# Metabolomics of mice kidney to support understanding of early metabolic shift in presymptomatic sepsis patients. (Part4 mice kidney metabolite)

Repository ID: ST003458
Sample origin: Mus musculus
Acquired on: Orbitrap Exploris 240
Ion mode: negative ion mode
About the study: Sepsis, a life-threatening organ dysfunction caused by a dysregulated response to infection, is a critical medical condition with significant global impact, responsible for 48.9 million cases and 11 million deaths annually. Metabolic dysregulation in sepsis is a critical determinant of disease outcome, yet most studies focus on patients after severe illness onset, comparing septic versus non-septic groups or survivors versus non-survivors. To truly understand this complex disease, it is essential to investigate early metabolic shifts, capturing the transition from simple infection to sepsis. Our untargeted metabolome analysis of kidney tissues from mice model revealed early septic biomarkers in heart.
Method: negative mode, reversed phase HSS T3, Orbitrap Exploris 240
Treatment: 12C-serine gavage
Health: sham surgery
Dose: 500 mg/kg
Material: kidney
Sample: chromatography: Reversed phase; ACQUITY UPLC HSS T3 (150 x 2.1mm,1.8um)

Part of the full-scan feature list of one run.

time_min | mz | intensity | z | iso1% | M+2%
8.85 | 445.149 | 1.4e5 | - | - | -
8.85 | 255.929 | 1.3e5 | - | - | -
8.85 | 393.249 | 1.2e5 | - | - | -
8.85 | 544.204 | 8.2e4 | - | - | -
8.85 | 561.174 | 7.7e4 | - | - | -
8.85 | 91.004 | 7.5e4 | - | - | -
8.85 | 616.271 | 5.7e4 | - | - | -
8.86 | 377.162 | 1.8e5 | - | - | -
8.86 | 436.132 | 1.0e5 | - | - | -
8.86 | 101.981 | 4.9e4 | - | - | -
8.86 | 276.874 | 4.8e4 | - | - | -
8.87 | 133.906 | 8.2e4 | - | - | -
8.91 | 219.950 | 6.3e4 | - | - | -
8.93 | 600.007 | 9.2e4 | - | - | -
8.93 | 223.901 | 8.8e4 | - | - | -
8.93 | 197.924 | 4.9e4 | - | - | -
8.93 | 259.872 | 4.8e4 | - | - | -
8.95 | 379.156 | 3.1e5 | 1 | 15 | -
8.95 | 544.997 | 1.7e5 | 1 | 35 | -
8.95 | 200.859 | 1.3e5 | - | - | -
8.95 | 230.843 | 1.2e5 | - | - | -
8.95 | 525.087 | 1.0e5 | - | - | -
8.95 | 530.024 | 8.4e4 | - | - | -
8.95 | 511.963 | 7.9e4 | - | - | -
8.95 | 593.074 | 6.7e4 | - | - | -
8.95 | 518.040 | 5.4e4 | - | - | -
8.96 | 457.099 | 9.8e4 | - | - | -
8.96 | 216.864 | 8.8e4 | - | - | -
8.96 | 661.061 | 6.4e4 | - | - | -
8.96 | 515.131 | 6.0e4 | - | - | -
8.97 | 396.146 | 9.5e4 | - | - | -
8.98 | 447.144 | 1.0e5 | - | - | -
8.98 | 237.873 | 6.0e4 | - | - | -
8.98 | 269.877 | 4.9e4 | - | - | -
8.99 | 390.873 | 4.7e4 | - | - | -
9.01 | 175.962 | 5.8e4 | - | - | -
9.03 | 133.907 | 1.3e5 | - | - | -
9.03 | 353.849 | 5.8e4 | - | - | -
9.04 | 223.902 | 1.1e5 | - | - | -
9.05 | 410.097 | 6.1e4 | - | - | -
9.07 | 408.101 | 1.9e5 | - | - | -
9.07 | 418.130 | 1.3e5 | - | - | -
9.07 | 482.138 | 1.1e5 | - | - | -
9.07 | 398.072 | 9.4e4 | - | - | -
9.07 | 400.069 | 7.5e4 | - | - | -
9.07 | 421.188 | 6.5e4 | - | - | -
9.07 | 431.107 | 5.8e4 | - | - | -
9.07 | 421.079 | 5.2e4 | - | - | -
9.08 | 417.208 | 5.3e4 | - | - | -
9.08 | 505.244 | 4.7e4 | - | - | -
9.09 | 495.115 | 2.2e5 | 1 | 33 | 43
9.09 | 514.148 | 1.5e5 | 1 | 26 | -
9.09 | 367.906 | 8.7e4 | - | - | -
9.09 | 383.221 | 6.5e4 | - | - | -
9.09 | 444.165 | 5.4e4 | - | - | -
9.09 | 508.086 | 5.3e4 | - | - | -
9.09 | 434.137 | 4.7e4 | - | - | -
9.10 | 459.139 | 2.2e5 | 1 | 20 | -
9.10 | 550.125 | 7.5e4 | - | - | -
9.10 | 455.188 | 6.4e4 | - | - | -
9.10 | 136.892 | 6.4e4 | - | - | -
9.10 | 510.082 | 6.1e4 | - | - | -
9.14 | 443.332 | 3.2e5 | 1 | 29 | -
9.14 | 522.192 | 6.7e4 | - | - | -
9.15 | 542.249 | 1.5e5 | - | - | -
9.15 | 532.220 | 1.3e5 | - | - | -
9.18 | 489.214 | 1.9e5 | 1 | 21 | -
9.18 | 557.201 | 1.4e5 | - | - | -
9.18 | 506.204 | 9.8e4 | - | - | -
9.18 | 567.157 | 4.8e4 | - | - | -
9.20 | 189.858 | 5.1e4 | - | - | -
9.20 | 416.150 | 4.8e4 | - | - | -
9.21 | 159.916 | 1.3e5 | - | - | -
9.22 | 294.869 | 4.7e4 | - | - | -
9.23 | 191.932 | 4.9e4 | - | - | -
9.24 | 197.963 | 1.1e5 | - | - | -
9.24 | 462.878 | 8.6e4 | - | - | -
9.26 | 510.133 | 7.2e4 | - | - | -
9.26 | 259.872 | 5.2e4 | - | - | -
9.27 | 408.101 | 3.5e5 | 1 | 20 | 30
9.27 | 418.130 | 1.5e5 | - | - | -
9.27 | 421.078 | 1.5e5 | - | - | -
9.27 | 373.204 | 1.3e5 | - | - | -
9.27 | 430.130 | 1.1e5 | - | - | -
9.27 | 555.408 | 1.0e5 | - | - | -
9.27 | 520.162 | 8.6e4 | - | - | -
9.27 | 564.060 | 6.4e4 | - | - | -
9.27 | 480.103 | 6.2e4 | - | - | -
9.27 | 490.132 | 5.8e4 | - | - | -
9.29 | 709.990 | 1.4e5 | - | - | -
9.29 | 699.962 | 6.6e4 | - | - | -
9.31 | 754.739 | 4.7e4 | - | - | -
9.32 | 223.901 | 9.0e4 | - | - | -
9.32 | 250.145 | 6.6e4 | - | - | -
9.33 | 219.951 | 1.3e5 | - | - | -
9.33 | 371.292 | 8.0e4 | - | - | -
9.38 | 151.884 | 5.5e4 | - | - | -
9.41 | 361.167 | 9.1e4 | - | - | -
9.42 | 529.305 | 3.2e5 | 1 | 25 | -
9.42 | 126.881 | 1.5e5 | - | - | -
